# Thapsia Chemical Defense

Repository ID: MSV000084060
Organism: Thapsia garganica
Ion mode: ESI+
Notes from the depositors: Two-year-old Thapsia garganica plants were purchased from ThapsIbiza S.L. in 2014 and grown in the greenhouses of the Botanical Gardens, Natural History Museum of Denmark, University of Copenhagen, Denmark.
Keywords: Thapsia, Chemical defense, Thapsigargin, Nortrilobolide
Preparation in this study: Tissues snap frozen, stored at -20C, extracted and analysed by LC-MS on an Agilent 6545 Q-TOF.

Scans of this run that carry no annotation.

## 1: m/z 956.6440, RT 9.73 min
	MZ 60.0435; i 117
	MZ 102.0912; i 1000
	MZ 102.1404; i 34
	MZ 428.2827; i 33
	MZ 515.3526; i 45
	MZ 529.3679; i 865
	MZ 529.4832; i 26
	MZ 530.3728; i 42
	MZ 543.3816; i 62

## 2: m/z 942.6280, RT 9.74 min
	MZ 60.0438; i 139
	MZ 88.0748; i 42
	MZ 102.0911; i 1000
	MZ 102.1403; i 36
	MZ 515.3510; i 400
	MZ 529.3675; i 455
	MZ 530.3687; i 23

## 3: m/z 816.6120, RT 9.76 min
	MZ 60.0437; i 388
	MZ 102.0910; i 1000
	MZ 102.1412; i 28
	MZ 603.5327; i 23
	MZ 726.4840; i 22
	MZ 816.6152; i 201

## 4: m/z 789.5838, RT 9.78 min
	MZ 60.0432; i 227
	MZ 60.0655; i 33
	MZ 61.0446; i 169
	MZ 102.0913; i 1000
	MZ 102.1235; i 104
	MZ 103.0922; i 276
	MZ 132.9959; i 70
	MZ 195.0016; i 260
	MZ 283.0236; i 162
	MZ 527.1601; i 78
	MZ 635.8906; i 33
	MZ 721.6185; i 27
	MZ 743.3181; i 179
	MZ 745.4609; i 39
	MZ 776.5210; i 79

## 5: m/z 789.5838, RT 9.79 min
	MZ 45.0432; i 167
	MZ 60.0434; i 1000
	MZ 60.0712; i 51
	MZ 60.0837; i 48
	MZ 61.0472; i 205
	MZ 61.0626; i 28
	MZ 97.0995; i 177
	MZ 102.0901; i 195
	MZ 191.9588; i 30
	MZ 195.0023; i 139
	MZ 392.7449; i 28
	MZ 477.2020; i 32
	MZ 488.7184; i 49
	MZ 535.7039; i 110
	MZ 547.2444; i 115
	MZ 699.3876; i 28
	MZ 701.3076; i 128
	MZ 701.3334; i 52
